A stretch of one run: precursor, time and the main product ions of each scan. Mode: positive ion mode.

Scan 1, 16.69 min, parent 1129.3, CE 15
ProductMz  rel. int.
61.7  10
147.1  13
207.0  27
221.1  57
222.1  20
267.0  41
274.2  7
281.0  74
282.0  31
283.0  15
295.1  25
327.0  7
341.0  62
342.0  7
343.0  16
355.1  100
356.1  28
357.1  11
401.0  14
415.0  13
416.0  9
429.1  34
429.1  9
430.1  42
431.1  20
431.1  9
466.9  9
482.5  8
503.1  9
505.1  8
617.6  7
665.6  8
996.5  7
1129.2  7
1129.3  39
1129.3  31

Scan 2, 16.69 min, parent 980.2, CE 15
ProductMz  rel. int.
73.0  4
147.1  15
207.0  32
208.0  4
221.1  52
222.1  8
223.1  5
267.0  18
268.0  7
281.0  100
282.0  19
283.0  16
295.1  8
325.0  3
327.0  12
341.0  51
342.0  15
343.0  3
343.0  9
347.7  4
355.1  56
356.1  16
357.1  8
357.1  4
401.0  5
415.0  16
416.0  3
417.0  4
429.1  52
430.1  13
431.1  5
503.1  29
504.1  12
505.1  5
505.1  5
980.2  40

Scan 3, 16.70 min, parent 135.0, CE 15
ProductMz  rel. int.
87.1  100

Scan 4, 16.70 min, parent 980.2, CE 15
ProductMz  rel. int.
73.0  4
73.0  4
147.1  20
207.0  40
208.0  3
221.1  75
222.1  16
267.0  8
281.0  100
282.0  26
283.0  12
295.1  10
299.0  3
327.0  4
341.0  76
342.0  14
343.0  7
355.1  56
356.1  20
357.1  10
369.1  4
402.0  4
415.0  19
416.0  3
416.0  6
417.0  5
429.1  51
430.1  20
431.1  3
431.1  12
503.1  4
503.1  20
504.1  10
505.1  10
980.2  16
980.2  48

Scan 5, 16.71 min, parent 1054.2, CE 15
ProductMz  rel. int.
73.0  5
147.1  10
149.0  3
207.0  19
208.0  3
221.1  44
222.1  7
223.1  3
267.0  10
267.0  3
269.0  3
281.0  67
282.0  13
283.0  8
295.1  4
327.0  4
341.0  36
342.0  11
343.0  3
355.1  100
356.1  23
357.1  10
369.1  5
401.0  4
415.0  12
416.0  4
429.1  21
430.1  5
431.1  4
503.1  15
504.1  3
504.1  6
505.1  3
577.1  3
619.3  2
1054.2  38

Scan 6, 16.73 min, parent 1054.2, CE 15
ProductMz  rel. int.
147.1  10
148.1  3
149.0  3
207.0  20
221.1  63
222.1  11
267.0  12
268.0  4
281.0  79
282.0  8
282.0  9
283.0  10
295.1  8
299.1  3
327.0  7
328.0  3
341.0  42
342.0  8
343.0  3
355.1  100
356.1  37
357.1  18
369.1  3
401.0  3
415.0  9
416.0  7
417.0  3
429.1  34
430.1  13
431.1  6
503.1  17
504.1  8
505.1  6
577.1  4
1054.2  11
1054.2  33

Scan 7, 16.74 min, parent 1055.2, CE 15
ProductMz  rel. int.
73.0  9
147.1  16
149.0  4
207.0  34
208.0  6
221.1  66
222.1  13
222.1  4
223.1  4
267.0  18
268.0  6
281.0  88
282.0  30
283.0  4
283.0  6
295.1  8
325.0  4
327.0  9
341.0  47
342.0  19
343.0  8
355.1  100
356.1  40
357.1  29
415.0  16
416.0  7
429.1  34
430.1  16
431.1  9
503.1  15
504.1  16
505.1  9
1039.2  4
1040.2  4
1055.2  46
1055.3  24

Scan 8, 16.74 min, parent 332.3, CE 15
ProductMz  rel. int.
79.0  4
79.1  4
81.1  3
91.1  20
123.0  15
124.2  3
138.9  29
139.9  5
141.0  3
147.0  3
150.6  3
157.0  2
157.0  7
159.0  9
163.0  11
164.0  3
165.0  13
167.0  3
177.0  6
179.0  2
196.4  4
201.0  5
203.0  5
209.0  3
219.0  26
220.0  3
240.3  25
240.3  42
241.3  5
261.1  20
262.1  7
292.8  3
296.0  3
312.0  4
312.7  3
332.3  100

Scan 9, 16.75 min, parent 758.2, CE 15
ProductMz  rel. int.
73.0  9
83.7  7
147.1  14
148.1  9
149.0  12
207.0  19
221.1  13
221.1  11
222.1  5
223.1  6
241.1  6
267.0  11
281.0  100
282.0  5
282.0  28
283.0  19
284.0  11
299.0  5
316.2  9
325.0  7
326.9  8
328.0  11
341.0  48
341.0  13
342.0  6
355.1  16
415.0  17
416.0  6
417.0  14
429.1  11
467.2  5
503.1  20
506.1  7
668.8  6
758.2  17
758.2  18

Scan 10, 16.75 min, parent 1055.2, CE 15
ProductMz  rel. int.
73.0  8
147.1  14
207.0  21
221.1  44
222.1  10
267.0  4
267.0  8
268.0  6
269.0  4
281.0  68
282.0  22
282.1  3
283.0  9
283.0  4
295.1  4
296.1  5
341.0  33
342.0  15
343.0  5
355.1  100
356.1  41
357.1  21
358.1  3
401.0  4
402.0  4
415.0  14
416.0  3
417.0  4
429.1  33
430.1  16
430.1  7
431.1  9
503.1  16
504.1  8
504.1  3
1055.2  51

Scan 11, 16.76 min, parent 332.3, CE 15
ProductMz  rel. int.
81.1  2
91.1  21
117.0  3
123.0  13
126.5  3
131.0  4
138.9  30
139.9  11
141.0  6
141.0  3
157.0  3
159.0  7
160.0  3
163.0  10
165.0  15
165.1  2
166.0  2
173.0  7
177.0  2
181.0  3
185.0  5
189.0  4
201.0  7
217.0  3
219.0  13
220.0  2
220.0  2
234.0  3
240.3  59
240.7  2
241.3  2
245.0  4
261.1  11
292.7  2
303.2  2
332.3  100

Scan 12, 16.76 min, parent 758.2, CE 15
ProductMz  rel. int.
147.1  26
149.0  6
207.0  19
209.0  9
221.1  9
221.1  31
222.1  6
230.1  8
267.0  13
281.0  44
281.0  100
282.0  42
283.0  8
283.0  15
300.1  6
325.0  7
326.9  12
327.0  13
327.0  6
328.9  7
341.0  60
342.0  15
343.0  6
343.0  11
355.1  40
358.1  9
415.0  25
416.0  8
417.0  8
430.1  6
432.1  6
476.6  6
477.9  8
586.1  6
626.3  6
758.2  31

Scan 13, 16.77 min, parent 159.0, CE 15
ProductMz  rel. int.
55.7  57
64.1  24
65.3  32
70.3  34
76.1  19
79.0  18
81.4  49
82.4  26
83.1  33
86.0  32
89.0  100
89.9  19
90.1  31
94.5  27
98.1  35
102.4  25
105.5  23
110.9  23
115.0  47
115.6  22
117.0  31
117.5  22
118.0  19
118.0  28
123.7  27
124.3  31
129.7  23
130.5  39
131.0  19
131.0  20
145.9  30
147.0  39
149.7  24
150.3  27
150.9  67
159.0  84

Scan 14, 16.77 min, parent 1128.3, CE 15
ProductMz  rel. int.
73.0  10
147.1  15
148.1  3
207.0  24
221.1  78
222.1  4
267.0  14
281.0  58
282.0  16
283.0  13
295.1  5
327.0  8
336.6  7
341.0  55
342.0  13
343.0  7
345.2  5
355.1  100
356.1  24
357.1  7
380.2  4
401.0  7
415.0  4
415.0  9
429.1  69
430.1  21
431.1  6
431.1  9
465.5  4
503.1  3
506.1  4
578.1  4
902.2  3
1113.2  3
1128.2  11
1128.3  47

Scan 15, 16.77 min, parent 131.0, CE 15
ProductMz  rel. int.
115.0  100

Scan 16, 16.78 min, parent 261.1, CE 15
ProductMz  rel. int.
79.0  59
103.1  53
138.9  25
138.9  49
141.0  30
147.0  61
147.0  32
147.1  100
173.0  24
183.0  32
205.0  23

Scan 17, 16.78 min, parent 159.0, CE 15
ProductMz  rel. int.
60.5  26
63.0  65
65.8  40
74.1  45
77.0  33
85.0  84
87.0  33
87.0  68
111.0  46
117.0  31
129.0  68
129.0  49
159.3  100

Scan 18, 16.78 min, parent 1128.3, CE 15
ProductMz  rel. int.
73.0  3
73.0  4
147.1  10
207.0  12
221.1  45
222.1  3
267.0  14
268.0  6
281.0  71
281.2  4
282.0  14
283.0  3
295.1  11
325.0  3
327.0  3
333.6  3
341.0  44
342.0  8
355.1  100
356.1  23
357.1  8
369.1  6
402.0  3
415.0  12
429.1  54
429.8  3
430.1  19
431.1  13
489.0  5
503.1  10
504.1  5
533.2  3
642.1  6
742.9  5
1111.1  3
1128.3  38

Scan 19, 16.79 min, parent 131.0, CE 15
ProductMz  rel. int.
63.3  17
96.7  100

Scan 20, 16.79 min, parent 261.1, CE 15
ProductMz  rel. int.
72.1  100
79.0  37
79.1  35
119.5  41
123.0  36
165.0  37
189.0  72
190.0  30
207.0  33
214.1  33
219.0  26

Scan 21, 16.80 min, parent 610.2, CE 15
ProductMz  rel. int.
52.5  6
66.6  5
73.0  10
131.0  6
147.1  33
148.1  8
160.1  6
182.2  6
200.1  7
205.5  7
221.1  7
221.1  31
222.1  8
227.4  16
255.7  7
267.0  7
267.0  32
267.0  9
268.0  19
269.0  16
273.3  7
281.0  46
283.0  9
283.5  6
297.4  9
325.9  9
339.0  15
355.1  100
356.1  34
357.1  18
362.2  7
365.4  7
401.0  8
433.4  13
526.5  6
610.2  11

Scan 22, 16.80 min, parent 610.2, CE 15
ProductMz  rel. int.
147.1  32
150.1  27
185.8  6
187.3  8
207.0  13
221.1  20
223.1  9
223.1  6
249.0  15
252.4  7
253.4  10
264.9  6
265.0  9
267.0  76
268.0  17
268.0  6
281.0  20
281.0  10
282.0  7
327.0  16
328.0  10
344.2  13
355.1  100
356.0  11
356.1  41
357.1  15
358.1  8
384.9  10
387.9  8
401.0  34
402.0  15
406.9  13
416.0  14
417.0  8
474.5  8
610.2  15

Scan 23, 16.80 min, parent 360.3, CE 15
ProductMz  rel. int.
53.9  23
60.3  15
60.8  29
64.7  16
70.4  18
76.8  19
91.2  15
98.8  28
99.8  20
115.1  18
116.2  15
121.8  20
123.0  15
139.1  24
158.9  16
174.7  15
176.6  17
180.3  32
180.6  16
182.0  18
267.6  16
268.3  58
268.8  34
269.3  24
277.7  27
279.1  20
315.5  15
318.0  29
331.8  18
334.2  25
334.2  16
337.6  40
345.8  16
350.3  17
360.3  100
360.4  15

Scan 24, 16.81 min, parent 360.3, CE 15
ProductMz  rel. int.
65.7  23
79.0  6
91.1  10
92.1  7
102.7  9
103.2  9
103.3  17
122.1  6
138.2  9
152.4  6
184.7  10
190.0  10
192.8  10
223.3  12
237.1  9
239.4  12
245.1  12
258.1  11
268.3  88
269.3  15
270.3  9
285.9  7
296.7  15
318.0  16
319.2  18
329.0  18
329.9  10
335.0  20
335.8  11
339.9  9
341.1  15
344.9  15
353.9  9
360.1  7
360.3  18
360.4  100

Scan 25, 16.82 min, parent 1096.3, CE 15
ProductMz  rel. int.
81.7  18
114.8  24
160.9  16
173.1  34
237.9  21
252.0  18
273.3  16
338.9  25
340.0  41
384.8  16
389.6  16
429.7  29
460.7  21
464.8  17
494.2  20
538.9  20
677.8  21
697.8  17
699.0  17
856.5  21
858.7  25
901.4  39
913.1  19
926.1  18
936.4  18
980.2  22
981.2  26
997.7  26
999.5  29
1043.6  16
1054.2  100
1055.3  69
1056.2  72
1057.2  55
1058.2  22
1096.3  21

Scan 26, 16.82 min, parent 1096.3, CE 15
ProductMz  rel. int.
51.4  45
189.6  38
264.0  54
282.0  42
304.1  67
382.2  58
398.2  90
471.8  91
539.3  50
652.7  100
660.2  55
729.6  54
733.6  63
738.0  68
759.2  41
776.7  73
792.5  46
794.9  45
802.5  40
824.6  55
831.6  86
861.0  47
866.3  41
881.6  38
892.6  54
910.9  40
939.1  54
941.4  40
967.1  47
1001.2  70
1005.8  38
1032.6  44
1053.3  67
1074.7  44
1081.0  67
1096.3  80

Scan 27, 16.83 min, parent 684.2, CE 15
ProductMz  rel. int.
73.0  9
101.4  6
106.7  7
127.3  5
147.1  33
207.0  17
208.0  7
214.4  6
221.1  14
221.1  34
256.2  6
267.0  13
281.0  16
282.0  7
307.9  7
325.0  13
330.7  6
341.0  100
342.0  28
343.0  17
355.1  16
355.1  23
356.1  8
376.1  7
402.0  11
429.1  58
430.1  21
431.1  13
479.1  7
493.1  8
499.5  6
533.9  6
551.7  6
597.1  7
613.9  6
684.2  15

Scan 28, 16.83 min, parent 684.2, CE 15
ProductMz  rel. int.
73.0  14
147.1  32
207.0  56
208.0  14
208.0  9
209.0  6
221.1  42
222.1  10
267.0  22
281.0  14
281.0  13
325.0  6
327.0  5
341.0  100
342.0  24
343.0  13
355.1  33
355.6  7
356.1  11
356.1  6
357.1  7
361.0  5
401.0  20
401.7  6
402.0  6
428.6  8
429.1  59
430.1  36
431.1  9
431.1  14
432.1  8
489.0  6
498.0  7
516.1  8
517.9  6
684.2  15

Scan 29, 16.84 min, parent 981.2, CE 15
ProductMz  rel. int.
68.3  8
73.0  15
147.1  23
149.0  12
207.0  39
221.1  62
223.1  8
267.0  21
268.0  10
281.0  100
282.0  21
283.0  13
327.0  8
327.9  7
328.0  11
341.0  72
342.0  27
343.0  10
345.8  10
355.1  76
356.1  23
357.1  11
357.1  17
366.7  9
395.3  16
404.6  7
415.0  27
429.1  51
430.1  24
431.1  10
432.1  8
475.3  8
503.1  14
504.1  10
981.2  27
981.2  24

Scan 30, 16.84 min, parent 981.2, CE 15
ProductMz  rel. int.
73.0  6
147.1  22
185.1  7
207.0  28
208.0  8
221.1  57
222.1  6
222.1  6
267.0  15
281.0  100
282.0  41
283.0  10
284.0  5
327.0  7
341.0  56
342.0  15
342.0  10
343.0  10
355.1  50
356.1  20
357.0  7
401.0  6
415.0  16
416.0  11
429.1  42
430.1  18
431.1  9
503.1  17
505.1  11
506.1  7
553.4  8
578.1  5
798.9  7
877.9  9
902.0  5
981.2  55

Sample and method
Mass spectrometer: Waters SYNAPT G2-S
